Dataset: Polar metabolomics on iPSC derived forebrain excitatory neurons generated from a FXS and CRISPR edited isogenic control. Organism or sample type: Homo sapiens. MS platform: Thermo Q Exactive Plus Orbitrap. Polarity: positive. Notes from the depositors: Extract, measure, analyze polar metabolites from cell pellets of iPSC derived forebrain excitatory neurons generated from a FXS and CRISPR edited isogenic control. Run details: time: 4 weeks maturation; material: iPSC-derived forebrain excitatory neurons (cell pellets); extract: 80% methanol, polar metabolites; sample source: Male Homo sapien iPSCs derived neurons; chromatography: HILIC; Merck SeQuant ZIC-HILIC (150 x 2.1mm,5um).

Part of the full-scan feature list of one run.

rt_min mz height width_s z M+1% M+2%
11.15 164.070 2.0e4 32 - - -
11.17 354.857 3.5e4 15 - - -
11.17 135.076 2.9e4 121 - - -
11.20 262.897 4.7e4 22 - - -
11.20 162.076 2.0e4 18 - - -
11.22 124.041 8.4e4 39 - - -
11.22 340.267 2.6e4 44 - - -
11.22 238.143 2.3e4 71 - - -
11.22 184.133 2.1e4 13 - - -
11.22 107.071 2.1e4 9 - - -
11.22 267.173 1.9e4 16 - - -
11.22 167.107 1.7e4 9 - - -
11.25 183.078 3.1e4 54 - - -
11.25 104.111 2.8e4 7 - - -
11.25 228.123 2.6e4 45 - - -
11.27 95.061 3.8e5 15 - - -
11.27 100.112 3.7e5 23 - - -
11.27 154.053 2.7e4 12 - - -
11.27 113.060 2.6e4 18 - - -
11.27 156.080 1.8e4 13 - - -
11.29 380.858 7.1e4 41 - - -
11.29 131.082 3.3e4 92 - - -
11.29 241.179 2.4e4 60 - - -
11.29 204.066 2.1e4 15 - - -
11.29 170.081 2.0e4 13 - - -
11.32 115.123 2.2e5 64 - - -
11.32 474.825 4.5e4 45 - - -
11.32 430.862 2.7e4 28 - - -
11.32 158.137 1.9e4 20 - - -
11.34 354.866 6.2e4 60 - - -
11.34 322.873 4.3e4 52 - - -
11.34 211.200 2.8e4 103 - - -
11.34 71.069 2.4e4 42 - - -
11.34 358.876 2.4e4 15 - - -
11.34 172.146 2.1e4 10 - - -
11.37 236.957 4.4e4 172 - - -
11.37 326.280 2.4e4 42 - - -
11.39 300.891 7.4e4 87 - - -
11.39 277.967 3.4e4 86 - - -
11.39 106.053 2.8e4 38 - - -
